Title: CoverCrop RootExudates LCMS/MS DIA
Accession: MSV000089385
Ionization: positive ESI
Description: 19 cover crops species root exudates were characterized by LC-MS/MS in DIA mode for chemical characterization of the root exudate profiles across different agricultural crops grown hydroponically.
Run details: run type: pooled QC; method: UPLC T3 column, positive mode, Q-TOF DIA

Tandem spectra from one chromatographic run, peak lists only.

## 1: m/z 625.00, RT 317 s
84.960,"66"|149.024,"30"|182.144,"29"|201.047,"39"|207.065,"28"|279.093,"43"
290.211,"25"|296.201,"78"|308.222,"52"|331.209,"100"|409.284,"59"|479.153,"22"
604.402,"28"|604.906,"24"

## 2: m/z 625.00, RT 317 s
84.960,"62"|149.024,"26"|182.144,"22"|201.047,"38"|207.065,"24"|279.093,"37"
290.211,"21"|296.202,"45"|308.222,"34"|331.209,"100"|409.284,"46"|412.285,"19"
479.153,"16"|604.404,"25"

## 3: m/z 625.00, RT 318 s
84.960,"58"|97.969,"14"|149.023,"21"|201.047,"30"|207.066,"19"|229.050,"14"
279.094,"32"|296.200,"20"|308.222,"22"|331.209,"100"|409.285,"30"|412.285,"17"
604.403,"19"|604.905,"14"

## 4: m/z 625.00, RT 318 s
84.960,"50"|97.969,"11"|149.023,"17"|201.046,"31"|207.066,"19"|229.047,"12"
279.094,"38"|308.223,"12"|331.209,"100"|332.211,"13"|409.285,"19"|412.285,"15"
479.154,"14"|604.404,"15"

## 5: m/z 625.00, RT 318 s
84.960,"50"|91.055,"10"|149.024,"17"|201.047,"36"|207.066,"15"|238.159,"10"
263.124,"10"|279.093,"33"|331.209,"100"|332.213,"12"|349.198,"11"|363.142,"10"
418.305,"13"|479.154,"15"

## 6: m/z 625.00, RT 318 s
84.960,"50"|97.969,"12"|149.024,"19"|201.046,"28"|207.067,"16"|263.127,"14"
279.094,"31"|331.209,"100"|332.214,"13"|349.198,"11"|363.142,"12"|418.303,"20"
479.152,"17"|563.378,"11"

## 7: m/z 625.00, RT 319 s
84.960,"49"|97.969,"11"|149.024,"16"|201.046,"28"|207.066,"17"|263.127,"13"
279.094,"32"|331.209,"100"|332.213,"13"|363.143,"14"|367.209,"11"|418.305,"28"
479.152,"18"|563.377,"20"

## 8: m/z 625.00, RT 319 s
84.960,"49"|114.093,"12"|149.024,"17"|201.047,"29"|207.067,"14"|263.126,"17"
279.094,"28"|331.209,"100"|363.142,"14"|367.209,"13"|418.304,"34"|472.255,"12"
479.153,"21"|563.378,"22"

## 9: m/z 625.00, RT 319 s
84.960,"53"|149.024,"15"|201.047,"30"|207.066,"14"|263.126,"14"|279.094,"34"
331.209,"100"|340.229,"14"|363.144,"15"|367.208,"15"|418.305,"40"|472.257,"18"
479.153,"24"|563.379,"26"

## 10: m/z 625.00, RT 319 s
84.960,"61"|114.092,"13"|149.024,"14"|201.046,"33"|263.125,"13"|279.093,"35"
331.209,"100"|332.214,"13"|363.142,"16"|367.210,"17"|418.305,"36"|472.255,"24"
479.151,"25"|563.377,"27"

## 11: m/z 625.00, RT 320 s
84.960,"60"|149.023,"13"|201.047,"32"|207.065,"13"|265.110,"13"|279.094,"35"
331.209,"100"|332.215,"13"|367.209,"14"|418.303,"22"|472.256,"34"|472.759,"15"
479.153,"23"|563.378,"33"

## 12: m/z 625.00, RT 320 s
84.960,"61"|91.055,"12"|97.969,"12"|114.091,"14"|201.047,"38"|226.159,"15"
279.094,"38"|331.209,"100"|332.213,"13"|418.305,"18"|472.255,"46"|472.757,"18"
479.154,"17"|563.376,"34"

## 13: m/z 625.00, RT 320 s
84.960,"60"|97.969,"16"|114.092,"16"|201.047,"34"|226.159,"17"|279.094,"37"
331.209,"100"|332.213,"13"|367.210,"13"|472.257,"63"|472.758,"30"|479.153,"15"
548.354,"13"|563.377,"38"

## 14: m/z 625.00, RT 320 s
84.960,"67"|97.969,"14"|114.091,"15"|201.047,"45"|226.159,"15"|263.125,"15"
279.093,"44"|331.209,"100"|332.212,"12"|472.256,"94"|472.759,"30"|479.153,"14"
548.352,"15"|563.378,"39"

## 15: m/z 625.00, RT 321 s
84.960,"72"|97.969,"15"|114.091,"14"|201.047,"39"|226.159,"19"|263.126,"17"
279.094,"45"|331.208,"76"|472.256,"100"|472.758,"42"|473.260,"15"|479.154,"15"
548.352,"17"|563.377,"30"

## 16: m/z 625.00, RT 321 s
84.960,"84"|91.054,"18"|97.969,"19"|201.047,"55"|207.069,"14"|226.160,"16"
263.126,"18"|279.093,"54"|331.209,"73"|472.255,"100"|472.756,"44"|479.152,"19"
548.351,"20"|563.378,"20"

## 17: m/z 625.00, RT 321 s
84.960,"100"|91.055,"23"|97.969,"21"|114.092,"18"|201.046,"61"|263.125,"19"
279.095,"63"|331.210,"65"|349.200,"22"|472.255,"86"|472.757,"29"|479.151,"21"
548.354,"27"|563.382,"21"

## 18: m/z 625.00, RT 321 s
84.960,"100"|91.054,"17"|97.969,"19"|201.047,"52"|263.126,"18"|279.093,"58"
296.200,"18"|321.168,"16"|331.210,"55"|472.256,"53"|479.153,"23"|548.353,"24"
548.854,"16"|563.380,"19"

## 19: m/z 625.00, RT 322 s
84.960,"100"|91.055,"19"|97.970,"22"|114.092,"15"|201.047,"58"|279.094,"61"
296.201,"22"|301.075,"14"|331.210,"44"|349.199,"18"|472.256,"23"|479.153,"17"
548.354,"22"|563.378,"19"

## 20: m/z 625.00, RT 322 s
84.960,"100"|91.055,"18"|97.969,"20"|114.092,"18"|201.047,"69"|238.160,"21"
279.094,"67"|296.202,"25"|331.209,"46"|349.198,"18"|354.206,"27"|479.152,"18"
548.353,"20"|563.380,"25"

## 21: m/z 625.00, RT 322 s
84.960,"100"|91.054,"19"|97.969,"20"|117.057,"16"|201.047,"62"|226.160,"17"
238.159,"21"|279.094,"68"|331.210,"29"|349.198,"18"|354.204,"23"|387.200,"15"
548.353,"19"|563.378,"28"

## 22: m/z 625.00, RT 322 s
84.960,"100"|91.055,"22"|97.969,"21"|117.057,"22"|201.047,"67"|226.160,"23"
238.159,"24"|279.094,"77"|301.079,"20"|331.207,"20"|349.199,"20"|354.201,"21"
548.354,"25"|563.377,"23"

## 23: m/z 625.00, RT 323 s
84.960,"100"|97.969,"19"|114.092,"16"|117.058,"24"|201.046,"56"|226.159,"19"
238.161,"20"|279.093,"57"|321.167,"17"|349.196,"22"|354.202,"19"|387.199,"16"
548.355,"18"|563.380,"23"

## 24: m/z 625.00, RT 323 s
84.960,"100"|91.055,"22"|114.092,"17"|116.051,"20"|117.058,"29"|201.047,"68"
226.160,"22"|279.093,"67"|321.168,"17"|331.208,"17"|349.199,"22"|387.202,"17"
563.379,"16"|576.407,"18"

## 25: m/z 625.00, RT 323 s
84.960,"100"|91.054,"19"|97.968,"16"|114.091,"14"|116.051,"21"|117.057,"31"
201.047,"60"|207.066,"15"|226.160,"26"|257.164,"20"|279.094,"64"|321.168,"20"
349.197,"20"|387.199,"20"

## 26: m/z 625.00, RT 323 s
84.960,"100"|91.055,"27"|97.969,"19"|114.091,"17"|117.058,"39"|160.065,"18"
175.087,"18"|201.047,"66"|226.159,"27"|257.165,"31"|279.093,"68"|321.168,"22"
349.198,"22"|387.199,"18"

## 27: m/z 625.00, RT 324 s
84.960,"100"|91.054,"23"|97.969,"20"|104.049,"16"|114.092,"16"|116.051,"17"
117.058,"30"|160.065,"18"|175.085,"15"|201.047,"71"|226.160,"22"|257.166,"31"
279.093,"66"|321.166,"16"

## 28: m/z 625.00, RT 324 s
84.960,"100"|91.055,"20"|97.969,"21"|105.070,"14"|114.092,"16"|117.058,"23"
160.064,"26"|175.086,"19"|201.047,"63"|257.165,"36"|279.094,"74"|321.169,"17"
349.200,"19"|365.193,"14"

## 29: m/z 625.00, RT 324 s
84.960,"100"|91.054,"21"|97.969,"22"|114.092,"20"|117.056,"16"|160.064,"32"
175.087,"27"|201.047,"53"|257.165,"47"|265.110,"16"|279.093,"59"|321.171,"15"
349.199,"21"|494.267,"19"

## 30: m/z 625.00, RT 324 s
84.960,"100"|91.054,"18"|97.969,"22"|100.076,"14"|114.092,"21"|160.064,"45"
175.088,"40"|201.046,"62"|257.165,"71"|279.093,"66"|301.075,"14"|349.200,"20"
363.143,"18"|494.269,"34"
